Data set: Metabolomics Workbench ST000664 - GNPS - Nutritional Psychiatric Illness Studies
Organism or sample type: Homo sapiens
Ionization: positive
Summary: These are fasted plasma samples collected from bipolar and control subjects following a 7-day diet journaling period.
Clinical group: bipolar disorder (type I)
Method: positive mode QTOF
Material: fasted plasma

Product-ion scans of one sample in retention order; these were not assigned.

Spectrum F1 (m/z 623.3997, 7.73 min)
59.0634=15%
116.9697=8%
134.9781=2%
165.0865=3%
195.0360=100%
309.3255=6%
325.2694=4%
326.2667=3%
371.0583=12%
429.3750=40%
565.0810=6%
565.5641=12%
623.4017=23%

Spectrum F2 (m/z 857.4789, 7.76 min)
184.0734=20%
195.0361=15%
799.6674=100%
857.4793=24%

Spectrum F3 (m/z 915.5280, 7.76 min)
59.0638=5%
195.0364=11%
253.0897=31%
721.5024=100%
800.6558=2%
857.4800=5%
915.5185=3%

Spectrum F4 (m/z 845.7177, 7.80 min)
184.0740=21%
787.6652=100%
845.7175=15%

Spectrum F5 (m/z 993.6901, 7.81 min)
184.0738=15%
799.6643=100%
933.6300=15%

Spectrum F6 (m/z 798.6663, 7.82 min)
184.0741=46%
407.3127=6%
487.2799=4%
618.6203=2%
626.5800=20%
657.5841=7%
750.5733=29%
769.6408=2%
769.6817=2%
780.6414=2%
786.5907=2%
787.6641=100%
788.6708=4%

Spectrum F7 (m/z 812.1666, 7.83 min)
184.0737=89%
185.0763=5%
626.5833=22%
627.5912=8%
628.5878=13%
652.5999=14%
653.6052=10%
750.5784=35%
751.5806=17%
752.5797=18%
753.5697=5%
776.5961=22%
777.5953=13%
787.6653=65%
788.6724=50%
809.6508=100%
810.6510=83%
812.1606=32%

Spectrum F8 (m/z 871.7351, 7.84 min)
184.0736=17%
813.6799=100%
871.7331=13%

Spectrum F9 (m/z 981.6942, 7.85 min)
184.0736=13%
787.6655=100%
981.6907=22%

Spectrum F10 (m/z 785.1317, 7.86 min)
146.9854=2%
184.0729=100%
185.0765=3%
264.2658=4%
601.5222=4%
602.5303=3%
604.6098=4%
726.5050=6%
759.6176=4%
760.5771=12%
760.6321=4%
766.6553=5%
767.6451=4%
782.5618=8%
782.6155=4%

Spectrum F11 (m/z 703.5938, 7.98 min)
59.0625=32%
125.0003=2%
165.0907=4%
184.0732=100%
313.2835=3%
369.3528=4%
429.3729=56%
430.3739=8%
445.3661=8%
448.9860=3%
485.4175=4%
643.0040=3%
645.4384=2%
685.5768=2%

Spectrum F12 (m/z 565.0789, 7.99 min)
195.0351=26%
268.9467=3%
310.9868=3%
329.0063=11%
353.0340=3%
371.0532=100%

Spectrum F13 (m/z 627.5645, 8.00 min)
59.0630=26%
265.2452=2%
313.2716=18%
327.2563=9%
328.2592=4%
339.2887=18%
382.3037=4%
409.3299=3%
410.3333=11%
438.3688=3%
465.3918=3%
466.3996=6%
494.4203=4%
522.4473=5%
550.4946=3%
577.5226=13%
591.5880=2%
627.5562=100%

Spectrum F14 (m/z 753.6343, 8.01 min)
59.0632=5%
295.1955=4%
321.2130=22%
339.2148=2%
377.2337=7%
633.4776=46%
634.4663=7%
693.4922=100%
693.5606=2%
694.4855=9%
694.5198=2%
723.5900=16%
724.0748=8%
753.6271=51%

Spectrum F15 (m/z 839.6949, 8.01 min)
146.9852=1%
184.0734=21%
195.0399=1%
634.5928=1%
656.5532=1%
656.6107=1%
779.5627=1%
779.6404=1%
780.5617=4%
780.6113=1%
781.5700=1%
821.6626=1%
839.6921=100%

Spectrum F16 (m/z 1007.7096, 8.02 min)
184.0735=14%
710.5754=2%
813.6827=100%
1007.7091=18%

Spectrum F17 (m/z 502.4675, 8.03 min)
74.0981=6%
137.0957=1%
165.0906=43%
177.1127=1%
205.1209=3%
359.2096=2%
429.3689=10%
441.9763=2%
485.2780=2%
485.3488=1%
502.4606=100%

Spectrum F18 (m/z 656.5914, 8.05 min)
59.0633=14%
265.2512=3%
281.0132=2%
297.0128=3%
309.0418=9%
337.0830=3%
339.2859=2%
357.2755=4%
357.2901=3%
383.2962=9%
549.2839=2%
577.5091=3%
578.5232=3%
591.3781=14%
620.5947=6%
621.5204=8%
638.6059=16%
656.5901=100%

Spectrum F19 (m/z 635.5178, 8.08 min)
59.0634=78%
337.2759=21%
617.4899=100%
617.5262=29%
617.5499=86%
617.6007=14%

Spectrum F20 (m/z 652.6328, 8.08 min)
59.0635=16%
263.2388=2%
337.2730=1%
353.2670=2%
355.2848=33%
379.2855=14%
407.3211=2%
435.3459=16%
463.3724=4%
491.4055=6%
519.4414=14%
547.4647=3%
575.5004=7%
576.5678=5%
617.5329=2%
634.6239=1%
635.3784=1%
652.6312=100%

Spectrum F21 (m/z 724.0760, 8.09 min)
59.0670=11%
339.2841=35%
417.3248=14%
417.8165=21%
426.3169=83%
426.8225=100%

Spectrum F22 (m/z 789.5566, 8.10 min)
116.9674=5%
184.0733=100%
185.0759=12%
186.0776=5%
195.0360=80%
771.6586=3%
787.1200=2%
789.5549=17%

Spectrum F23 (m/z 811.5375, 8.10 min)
184.0737=55%
185.0784=5%
217.0172=40%
262.2515=5%
263.2560=4%
613.6184=7%
615.6089=3%
617.5094=100%
617.5660=4%
628.5914=6%
631.6204=18%
649.6342=2%
752.5850=20%
792.6802=2%
793.6718=44%
801.6871=4%
809.6483=4%
811.5330=30%

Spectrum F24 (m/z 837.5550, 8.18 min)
184.0727=3%
217.0176=24%
643.5246=100%
654.6074=11%
778.6028=25%
837.5591=41%

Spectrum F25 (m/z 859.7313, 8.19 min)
184.0729=17%
801.6815=100%
859.7309=17%

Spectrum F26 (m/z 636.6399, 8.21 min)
59.0634=16%
262.2488=1%
263.2430=1%
264.2635=2%
264.2793=1%
313.2646=1%
337.2734=13%
339.2894=14%
341.3078=2%
537.5558=1%
554.4635=2%
578.5892=2%
601.5163=32%
618.5629=1%
618.6101=1%
619.5083=1%
619.5308=6%
636.6396=100%

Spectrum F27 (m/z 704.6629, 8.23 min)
59.0630=10%
184.0742=5%
185.0804=1%
262.2549=1%
369.3525=1%
370.3607=1%
628.5950=1%
628.6158=1%
644.5171=1%
646.6064=2%
686.5891=1%
687.5306=1%
704.6644=100%

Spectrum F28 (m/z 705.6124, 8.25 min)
59.0632=29%
184.0696=6%
195.0274=1%
195.0382=2%
410.3320=1%
462.3705=1%
488.3809=2%
544.4536=1%
629.6085=2%
647.6476=2%
688.5829=2%
705.6046=100%

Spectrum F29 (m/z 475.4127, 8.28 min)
107.0497=57%
121.0639=7%
149.0602=100%
163.1112=21%
165.0954=8%
167.0724=76%
307.1140=4%
363.1760=12%
419.2308=18%
419.3485=61%
419.3658=79%
475.4074=56%

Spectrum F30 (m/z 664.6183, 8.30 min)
219.1749=3%
252.2709=2%
264.2690=10%
337.2720=11%
339.2898=35%
341.3062=8%
363.2866=6%
365.3047=18%
367.3208=16%
616.6058=2%
628.5861=4%
628.6128=3%
629.5484=100%
646.6081=35%
647.5643=26%

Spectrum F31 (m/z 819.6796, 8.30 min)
59.0639=11%
184.0734=94%
185.0766=23%
186.0773=24%
187.0790=4%
640.5799=5%
640.6027=4%
654.6090=10%
760.6363=4%
761.5850=100%
764.5758=14%
764.6061=9%
778.6011=12%
778.6324=5%
801.6847=66%
815.6970=48%
816.7015=12%
817.7131=7%

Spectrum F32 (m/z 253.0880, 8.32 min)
59.0638=43%
88.9383=3%
116.9689=71%
134.9784=7%
152.9904=2%
195.0372=100%
253.0905=11%

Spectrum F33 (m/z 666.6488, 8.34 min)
59.0631=12%
264.2716=2%
300.2780=1%
300.2925=1%
311.2903=1%
337.2749=4%
338.2687=1%
369.2911=1%
369.3400=9%
449.3674=1%
590.5738=2%
590.5991=2%
608.5953=2%
618.5986=1%
630.6215=3%
631.5615=10%
648.6212=14%
666.6423=100%

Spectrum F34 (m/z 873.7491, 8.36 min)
184.0738=17%
815.6953=100%
873.7475=14%

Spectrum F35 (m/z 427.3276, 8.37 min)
104.1080=2%
118.9224=1%
136.9310=2%
162.9468=12%
180.9581=3%
184.0736=3%
222.0211=4%
232.9885=3%
240.0294=3%
262.9869=1%
264.2671=10%
295.2025=3%
406.3229=1%
406.3457=1%
409.3051=1%
418.3207=26%
418.8212=2%
427.3268=100%

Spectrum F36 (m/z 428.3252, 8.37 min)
86.0950=2%
101.0612=1%
118.9204=4%
136.9336=1%
162.9481=12%
163.9465=3%
180.9576=4%
184.0747=1%
222.0179=4%
264.2651=14%
265.2638=2%
265.2783=4%
411.1689=5%
411.3206=4%
418.8267=8%
419.3214=17%
428.3280=100%

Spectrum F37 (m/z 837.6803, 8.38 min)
654.6127=13%
778.6053=25%
834.9860=1%
837.6760=100%

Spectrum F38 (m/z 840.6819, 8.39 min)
184.0728=6%
654.6041=3%
654.6311=2%
655.6225=1%
655.6351=1%
656.6241=3%
657.6261=4%
778.5453=1%
778.6055=5%
780.5810=1%
780.6101=3%
781.6165=13%
782.5704=29%
822.6879=1%
823.6288=1%
823.6855=1%
837.6782=6%
840.6855=100%

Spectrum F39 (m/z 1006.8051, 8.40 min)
195.0364=40%
282.2797=55%
283.2832=23%
309.3004=7%
310.3072=11%
609.5173=15%
610.5240=22%
627.5389=11%
632.6355=14%
749.5177=9%
794.6904=20%
812.6085=62%
812.6846=15%
838.7030=11%
944.6439=9%
948.7125=20%
989.7741=100%
1006.7930=100%

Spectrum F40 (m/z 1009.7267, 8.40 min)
184.0731=12%
815.6967=100%
1009.7250=26%

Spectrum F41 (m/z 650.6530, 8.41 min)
59.0632=12%
262.2532=3%
264.2676=19%
266.2848=2%
282.2885=2%
284.2992=2%
353.3185=1%
398.3232=2%
427.3404=1%
591.0142=1%
614.6208=14%
632.5717=1%
632.5892=4%
632.6285=49%
650.6525=100%

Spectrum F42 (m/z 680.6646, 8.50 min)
59.0631=25%
263.2361=1%
264.2687=2%
381.2979=4%
383.3147=21%
463.3762=19%
491.4078=5%
495.2632=1%
519.4380=21%
551.3260=1%
603.5333=1%
604.6011=7%
607.3932=1%
622.6101=2%
662.6429=1%
663.4477=5%
678.4878=1%
680.6602=100%

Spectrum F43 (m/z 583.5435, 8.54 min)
59.0635=38%
116.9670=16%
134.9782=12%
195.0365=100%
196.0377=6%
311.0019=6%
371.0536=99%
389.0623=98%
390.0656=6%
550.6333=58%
565.0809=20%
583.5489=59%

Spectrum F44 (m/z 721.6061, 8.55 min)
59.0633=15%
236.2393=2%
264.2678=4%
321.2137=1%
369.3524=3%
370.3513=2%
377.2330=1%
405.3257=2%
574.6017=1%
579.5314=1%
580.5452=8%
586.5828=2%
604.5950=25%
622.6128=6%
630.6052=1%
661.4770=1%
661.5217=2%
721.6041=100%

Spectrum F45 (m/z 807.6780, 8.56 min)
59.0624=4%
184.0725=14%
185.0760=3%
509.4222=5%
533.4199=3%
562.4621=3%
589.4741=4%
590.4883=3%
618.5148=3%
624.5670=3%
645.5610=3%
745.5110=3%
747.5074=3%
747.6083=8%
748.5425=7%
748.5729=6%
790.6734=4%
807.6780=100%

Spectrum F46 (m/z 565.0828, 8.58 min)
116.9680=2%
195.0358=28%
268.9456=2%
310.9910=3%
311.0052=3%
329.0070=15%
353.0347=3%
371.0533=100%
565.0841=9%

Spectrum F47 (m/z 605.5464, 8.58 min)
217.0171=7%
224.2417=2%
236.2363=15%
237.2383=10%
251.2542=1%
254.2516=2%
264.2679=17%
265.2690=14%
282.2758=3%
283.2833=2%
411.0304=3%
411.0475=2%
575.5956=2%
575.6413=1%
587.5936=9%
603.6237=1%
603.6671=2%
605.5482=100%

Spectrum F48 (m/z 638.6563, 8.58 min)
59.0626=13%
265.2540=5%
283.2614=4%
337.2704=11%
339.2857=54%
341.3066=11%
453.1113=6%
509.2072=4%
603.5325=100%
620.6195=23%
620.6453=14%
621.3151=21%
621.5266=7%

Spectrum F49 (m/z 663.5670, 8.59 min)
161.1314=2%
215.1682=5%
277.2272=14%
295.2250=3%
369.3482=81%
439.1783=7%
439.2123=18%
495.2637=68%
551.3187=32%
607.3804=100%
645.6185=9%

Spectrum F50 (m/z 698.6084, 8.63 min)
147.1155=2%
149.1331=2%
161.1312=4%
243.2109=2%
277.2201=3%
295.2263=8%
369.3512=100%
425.3163=4%
662.6396=3%
663.5740=12%
670.5968=6%
680.6609=2%
698.6025=69%

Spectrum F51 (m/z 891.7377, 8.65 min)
59.0636=78%
184.0764=70%
185.0759=20%
253.0824=20%
589.4927=18%
697.6319=24%
750.5710=20%
806.5676=78%
809.5939=62%
809.6479=100%
815.6733=21%
818.6600=21%
823.6669=21%
833.5936=17%
833.6846=37%
837.6964=21%
873.7242=21%
874.7194=16%

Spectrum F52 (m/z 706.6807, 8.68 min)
59.0630=14%
261.2214=2%
262.2526=2%
385.3452=2%
407.3139=4%
409.3277=6%
411.3461=13%
433.3311=2%
461.3596=5%
489.3918=10%
517.4246=8%
519.4440=3%
545.4564=8%
573.4938=2%
601.5176=3%
630.6151=4%
689.5648=4%
706.6768=100%

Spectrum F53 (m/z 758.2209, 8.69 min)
147.0631=1%
184.0728=12%
207.0321=1%
221.0845=3%
266.9963=1%
281.0497=15%
295.1016=1%
299.0583=3%
326.9679=1%
341.0178=7%
355.0695=6%
400.9827=1%
401.0017=1%
412.3376=1%
415.0367=6%
429.0875=9%
503.1032=12%
758.2172=100%

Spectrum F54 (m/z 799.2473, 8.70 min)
59.0624=4%
184.0733=3%
217.0174=57%
393.0341=3%
411.0458=100%
587.0562=8%
605.0721=33%
781.0713=3%
799.2458=44%

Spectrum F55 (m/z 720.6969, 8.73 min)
59.0637=12%
184.0739=3%
296.2902=3%
369.3532=20%
579.5336=92%
605.5378=3%
626.6346=2%
644.6130=3%
644.6350=3%
661.5259=7%
661.5493=10%
662.5425=9%
685.6171=4%
702.6890=2%
703.5499=4%
703.6088=3%
718.3833=4%
720.6991=100%

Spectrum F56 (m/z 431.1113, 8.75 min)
116.9669=15%
134.9793=3%
195.0357=58%
237.0818=100%
431.1064=7%

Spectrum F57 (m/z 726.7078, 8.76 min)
59.0629=12%
88.0777=7%
165.0795=8%
439.3686=6%
453.3549=8%
467.3957=10%
495.4239=9%
495.4493=8%
523.4821=5%
551.4741=5%
650.5153=3%
661.5243=11%
667.5091=5%
668.6072=9%
668.6491=7%
691.5674=17%
709.4863=16%
726.7100=100%

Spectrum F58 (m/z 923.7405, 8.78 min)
59.0623=3%
531.4132=1%
590.4858=1%
627.4587=1%
655.6243=1%
712.5572=1%
748.6020=2%
779.5983=3%
838.6293=1%
838.6702=12%
863.5710=2%
865.6315=1%
865.6626=2%
888.7234=1%
906.7126=3%
906.7587=1%
920.7991=1%
923.7415=100%

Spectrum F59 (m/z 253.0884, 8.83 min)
59.0633=42%
88.9377=3%
114.9523=2%
116.9685=70%
134.9791=6%
152.9885=3%
195.0368=100%
253.0921=12%

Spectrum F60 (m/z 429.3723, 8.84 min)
116.9683=2%
149.0959=3%
163.1105=4%
165.0906=23%
175.1110=2%
177.0910=3%
191.1048=4%
195.0344=7%
205.1204=5%
215.1410=3%
219.1361=3%
329.0112=3%
353.0521=2%
371.0555=14%
383.3305=5%
401.3285=2%
411.3592=3%
429.3704=100%
